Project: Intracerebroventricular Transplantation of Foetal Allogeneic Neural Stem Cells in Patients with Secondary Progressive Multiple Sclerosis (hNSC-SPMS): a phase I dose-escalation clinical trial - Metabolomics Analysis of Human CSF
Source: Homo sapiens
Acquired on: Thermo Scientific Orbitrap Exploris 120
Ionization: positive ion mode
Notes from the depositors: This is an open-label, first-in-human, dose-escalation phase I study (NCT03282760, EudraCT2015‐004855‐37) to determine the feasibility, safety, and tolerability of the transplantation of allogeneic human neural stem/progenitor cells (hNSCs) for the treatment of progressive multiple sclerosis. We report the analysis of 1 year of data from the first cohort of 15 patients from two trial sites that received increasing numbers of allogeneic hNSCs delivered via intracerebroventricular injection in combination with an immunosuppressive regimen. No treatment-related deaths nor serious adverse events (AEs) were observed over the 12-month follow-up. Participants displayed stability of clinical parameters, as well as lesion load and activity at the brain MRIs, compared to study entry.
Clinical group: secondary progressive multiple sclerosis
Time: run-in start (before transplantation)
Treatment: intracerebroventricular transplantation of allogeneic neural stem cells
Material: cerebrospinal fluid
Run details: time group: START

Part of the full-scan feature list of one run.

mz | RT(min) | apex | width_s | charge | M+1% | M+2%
163.098 | 2.34 | 8.9e4 | 2 | - | - | -
87.092 | 2.34 | 8.7e4 | 2 | - | - | -
126.103 | 2.34 | 8.6e4 | 1 | - | - | -
110.071 | 2.34 | 6.9e4 | 1 | - | - | -
101.071 | 2.34 | 6.4e4 | 2 | - | - | -
111.092 | 2.34 | 6.3e4 | 1 | - | - | -
153.113 | 2.34 | 4.7e4 | 2 | - | - | -
97.076 | 2.34 | 4.5e4 | 1 | - | - | -
442.259 | 2.34 | 5.6e5 | 1 | 1 | 26 | -
397.201 | 2.34 | 4.7e5 | 1 | - | - | -
440.243 | 2.34 | 2.3e5 | 1 | - | - | -
309.206 | 2.34 | 2.2e5 | 1 | - | - | -
595.137 | 2.34 | 1.6e5 | 2 | 1 | 43 | 32
263.128 | 2.34 | 1.1e5 | 1 | - | - | -
435.157 | 2.34 | 1.0e5 | 1 | - | - | -
382.071 | 2.34 | 6.5e4 | 2 | 2 | 44 | -
119.086 | 2.34 | 5.7e4 | 1 | - | - | -
653.125 | 2.34 | 5.0e4 | 2 | 1 | 67 | 43
710.092 | 2.34 | 4.2e4 | 3 | - | - | -
644.190 | 2.35 | 4.0e5 | 2 | 1 | 46 | 31
649.146 | 2.35 | 2.0e5 | 2 | 1 | 45 | 29
912.198 | 2.35 | 1.4e5 | 6 | - | - | -
717.133 | 2.35 | 9.4e4 | 2 | 1 | 57 | 40
147.984 | 2.35 | 7.7e4 | 6 | - | - | -
314.342 | 2.35 | 7.4e4 | 6 | - | - | -
431.298 | 2.35 | 6.7e4 | 2 | - | - | -
716.194 | 2.35 | 6.2e4 | 3 | 1 | 61 | 47
197.154 | 2.35 | 6.0e4 | 1 | - | - | -
361.558 | 2.35 | 5.8e4 | 2 | 2 | 54 | -
671.128 | 2.35 | 4.7e4 | 2 | 1 | 67 | 45
913.198 | 2.35 | 1.3e5 | 6 | 1 | 84 | -
501.108 | 2.35 | 4.3e4 | 1 | - | - | -
972.164 | 2.35 | 4.1e4 | 3 | - | - | -
859.129 | 2.35 | 4.0e4 | 2 | 1 | 71 | 58
209.154 | 2.36 | 4.1e5 | 1 | - | - | -
387.272 | 2.36 | 1.5e5 | 1 | - | - | -
579.106 | 2.36 | 7.5e4 | 3 | 1 | 55 | 42
393.261 | 2.36 | 7.2e4 | 4 | 1 | 26 | -
855.207 | 2.36 | 5.6e4 | 5 | 1 | 72 | 58
343.246 | 2.36 | 3.1e5 | 1 | 1 | 21 | -
243.136 | 2.36 | 1.9e5 | 1 | - | - | -
211.109 | 2.36 | 1.2e5 | 1 | - | - | -
472.902 | 2.36 | 1.2e5 | 13 | - | - | -
420.885 | 2.36 | 9.1e4 | 14 | - | - | -
103.956 | 2.36 | 8.1e4 | 6 | - | - | -
709.091 | 2.36 | 5.5e4 | 3 | - | - | -
711.089 | 2.36 | 3.8e4 | 3 | - | - | -
267.172 | 2.37 | 6.9e5 | 1 | 1 | 11 | -
299.219 | 2.37 | 4.5e5 | 1 | 1 | 13 | -
249.185 | 2.37 | 2.6e5 | 1 | 1 | 17 | -
330.180 | 2.37 | 1.2e5 | 1 | - | - | -
431.316 | 2.37 | 5.5e4 | 1 | - | - | -
277.237 | 2.37 | 5.4e4 | 1 | - | - | -
312.230 | 2.37 | 5.0e4 | 1 | - | - | -
90.008 | 2.37 | 4.2e4 | 2 | - | - | -
508.857 | 2.37 | 3.9e4 | 5 | - | - | -
294.264 | 2.37 | 3.9e4 | 1 | - | - | -
939.596 | 2.37 | 3.8e4 | 2 | - | - | -
241.177 | 2.37 | 3.7e5 | 1 | - | - | -
80.050 | 2.37 | 2.4e5 | 6 | - | - | -
540.890 | 2.37 | 1.4e5 | 8 | - | - | -
145.986 | 2.37 | 1.4e5 | 6 | - | - | -
121.966 | 2.37 | 1.1e5 | 6 | - | - | -
219.196 | 2.37 | 1.0e5 | 1 | - | - | -
343.224 | 2.37 | 4.0e4 | 2 | - | - | -
235.169 | 2.38 | 3.4e5 | 1 | 1 | 17 | -
488.873 | 2.38 | 7.2e4 | 8 | - | - | -
407.183 | 2.38 | 4.8e4 | 2 | - | - | -
487.092 | 2.38 | 3.3e5 | 2 | - | - | -
355.284 | 2.38 | 2.4e5 | 1 | - | - | -
917.153 | 2.38 | 1.3e5 | 7 | 1 | 79 | -
381.261 | 2.38 | 9.7e4 | 1 | - | - | -
577.106 | 2.38 | 5.9e4 | 2 | 1 | 40 | -
637.109 | 2.38 | 4.3e5 | 2 | 1 | 45 | 36
357.300 | 2.38 | 3.2e5 | 1 | 1 | 23 | -
277.180 | 2.38 | 7.8e4 | 1 | - | - | -
632.154 | 2.38 | 7.5e4 | 1 | - | - | -
339.289 | 2.38 | 6.5e4 | 1 | - | - | -
465.280 | 2.39 | 2.6e5 | 1 | 1 | 25 | -
669.419 | 2.39 | 1.1e5 | 1 | 1 | 31 | -
601.255 | 2.39 | 5.2e4 | 2 | - | - | -
533.267 | 2.39 | 4.3e4 | 2 | - | - | -
669.243 | 2.39 | 4.3e4 | 2 | - | - | -
676.865 | 2.39 | 4.0e4 | 7 | - | - | -
135.003 | 2.39 | 3.4e5 | 1 | - | - | -
625.393 | 2.39 | 2.1e5 | 1 | - | - | -
634.877 | 2.39 | 1.8e5 | 6 | 1 | 13 | -
702.864 | 2.39 | 1.7e5 | 5 | - | - | -
140.068 | 2.39 | 1.1e5 | 2 | - | - | -
80.948 | 2.39 | 6.4e4 | 2 | - | - | -
431.917 | 2.39 | 6.2e4 | 8 | - | - | -
600.988 | 2.39 | 5.5e4 | 1 | - | - | -
136.048 | 2.39 | 4.0e4 | 1 | - | - | -
124.087 | 2.40 | 7.1e5 | 1 | - | - | -
298.082 | 2.40 | 6.2e5 | 1 | 1 | 9 | 9
355.070 | 2.40 | 6.2e5 | 1 | - | - | -
294.939 | 2.40 | 5.3e5 | 9 | - | - | -
149.045 | 2.40 | 5.1e5 | 1 | - | - | -
365.136 | 2.40 | 5.1e5 | 1 | 1 | 19 | -
443.031 | 2.40 | 4.6e5 | 1 | 1 | 24 | 13
406.139 | 2.40 | 4.5e5 | 2 | 1 | 25 | 17
417.345 | 2.40 | 4.2e5 | 1 | 1 | 27 | -
415.087 | 2.40 | 4.1e5 | 1 | 1 | 11 | -
433.076 | 2.40 | 3.0e5 | 1 | 1 | 20 | 15
741.196 | 2.40 | 2.5e5 | 1 | 1 | 55 | 44
270.978 | 2.40 | 2.0e5 | 2 | - | - | -
281.051 | 2.40 | 1.8e5 | 1 | - | - | -
547.070 | 2.40 | 1.6e5 | 1 | - | - | -
427.068 | 2.40 | 1.6e5 | 1 | - | - | -
465.013 | 2.40 | 1.5e5 | 2 | 1 | 26 | -
469.052 | 2.40 | 1.1e5 | 1 | - | - | -
356.069 | 2.40 | 1.1e5 | 1 | - | - | -
218.920 | 2.40 | 1.1e5 | 2 | - | - | -
357.067 | 2.40 | 9.3e4 | 1 | - | - | -
168.055 | 2.40 | 8.7e4 | 1 | - | - | -
396.070 | 2.40 | 7.8e4 | 2 | - | - | -
683.044 | 2.40 | 7.7e4 | 1 | - | - | -
393.105 | 2.40 | 7.4e4 | 1 | - | - | -
335.219 | 2.40 | 6.5e4 | 3 | - | - | -
375.095 | 2.40 | 6.1e4 | 2 | - | - | -
132.987 | 2.40 | 5.9e4 | 2 | - | - | -
73.046 | 2.40 | 5.5e4 | 2 | - | - | -
338.109 | 2.40 | 5.3e4 | 1 | - | - | -
431.134 | 2.40 | 4.2e4 | 1 | - | - | -
429.066 | 2.40 | 4.0e4 | 1 | - | - | -
191.071 | 2.40 | 4.0e4 | 1 | - | - | -
498.901 | 2.40 | 4.7e5 | 6 | - | - | -
581.366 | 2.40 | 3.7e5 | 1 | - | - | -
190.071 | 2.40 | 3.4e5 | 2 | 1 | 7 | 7
566.889 | 2.40 | 2.9e5 | 6 | - | - | -
224.063 | 2.40 | 2.8e5 | 1 | - | - | -
608.877 | 2.40 | 1.6e5 | 8 | - | - | -
770.851 | 2.40 | 1.1e5 | 5 | - | - | -
445.257 | 2.40 | 8.1e4 | 1 | 1 | 37 | -
322.272 | 2.40 | 7.2e4 | 3 | - | - | -
217.105 | 2.40 | 6.7e4 | 13 | - | - | -
150.044 | 2.40 | 6.3e4 | 1 | - | - | -
261.131 | 2.40 | 6.1e4 | 12 | - | - | -
434.170 | 2.40 | 5.6e4 | 2 | - | - | -
319.224 | 2.40 | 5.3e4 | 8 | - | - | -
556.860 | 2.40 | 5.0e4 | 8 | - | - | -
177.040 | 2.40 | 4.9e4 | 1 | - | - | -
474.940 | 2.40 | 4.6e4 | 9 | - | - | -
906.826 | 2.40 | 4.5e4 | 4 | - | - | -
692.835 | 2.40 | 4.4e4 | 8 | - | - | -
744.852 | 2.40 | 4.4e4 | 6 | - | - | -
624.848 | 2.40 | 4.1e4 | 11 | - | - | -
463.264 | 2.41 | 5.4e5 | 1 | 1 | 23 | -
373.295 | 2.41 | 5.1e5 | 1 | 1 | 22 | -
537.340 | 2.41 | 4.5e5 | 1 | 1 | 29 | -
390.322 | 2.41 | 3.8e5 | 1 | 1 | 19 | -
599.239 | 2.41 | 1.5e5 | 1 | - | - | -
531.252 | 2.41 | 6.0e4 | 1 | - | - | -
667.227 | 2.41 | 5.9e4 | 1 | - | - | -
242.532 | 2.41 | 5.9e4 | 3 | - | - | -
745.154 | 2.41 | 5.2e4 | 2 | 1 | 68 | -
158.165 | 2.41 | 3.7e4 | 2 | - | - | -
383.204 | 2.41 | 5.3e5 | 1 | 1 | 18 | -
931.204 | 2.41 | 4.5e5 | 3 | 1 | 84 | 69
239.095 | 2.41 | 3.7e5 | 1 | 1 | 9 | -
407.102 | 2.41 | 3.2e5 | 1 | - | - | -
154.990 | 2.41 | 3.2e5 | 2 | - | - | -
87.092 | 2.41 | 2.4e5 | 1 | - | - | -
532.385 | 2.41 | 1.5e5 | 1 | - | - | -
367.246 | 2.41 | 1.5e5 | 1 | - | - | -
926.246 | 2.41 | 1.1e5 | 2 | 1 | 94 | 76
919.152 | 2.41 | 7.0e4 | 8 | - | - | -
361.222 | 2.41 | 6.0e4 | 2 | - | - | -
240.095 | 2.41 | 5.2e4 | 1 | - | - | -
88.076 | 2.41 | 4.3e4 | 3 | - | - | -
127.087 | 2.41 | 4.1e4 | 3 | - | - | -
493.314 | 2.42 | 5.7e5 | 1 | 1 | 27 | -
555.079 | 2.42 | 5.4e5 | 1 | 1 | 34 | 17
628.195 | 2.42 | 2.3e5 | 2 | 1 | 42 | -
509.074 | 2.42 | 2.3e5 | 1 | 1 | 29 | -
221.084 | 2.42 | 2.2e5 | 1 | - | - | -
912.198 | 2.42 | 1.3e5 | 2 | 1 | 73 | 66
488.359 | 2.42 | 1.2e5 | 1 | - | - | -
593.158 | 2.42 | 7.4e4 | 2 | 1 | 57 | -
577.062 | 2.42 | 6.8e4 | 1 | - | - | -
449.288 | 2.42 | 5.3e5 | 1 | 1 | 21 | -
547.059 | 2.42 | 1.7e5 | 3 | - | - | -
776.233 | 2.42 | 1.3e5 | 2 | 1 | 48 | -
103.955 | 2.42 | 7.9e4 | 2 | - | - | -
105.954 | 2.42 | 3.9e4 | 11 | - | - | -
631.078 | 2.43 | 4.6e5 | 1 | 1 | 39 | 27
558.135 | 2.43 | 4.4e5 | 1 | - | - | -
567.061 | 2.43 | 3.3e5 | 1 | 1 | 44 | -
405.261 | 2.43 | 3.0e5 | 1 | - | - | -
585.072 | 2.43 | 2.9e5 | 1 | 1 | 43 | 29
560.132 | 2.43 | 2.1e5 | 2 | - | - | -
653.060 | 2.43 | 1.9e5 | 1 | 1 | 40 | -
495.022 | 2.43 | 6.8e4 | 1 | - | - | -
195.102 | 2.43 | 6.3e4 | 1 | - | - | -
375.311 | 2.43 | 5.5e4 | 2 | - | - | -
920.151 | 2.43 | 4.2e4 | 6 | - | - | -
632.154 | 2.43 | 3.6e5 | 1 | - | - | -
583.093 | 2.43 | 2.3e5 | 1 | 1 | 50 | -
361.235 | 2.43 | 1.6e5 | 1 | - | - | -
584.187 | 2.43 | 1.3e5 | 1 | - | - | -
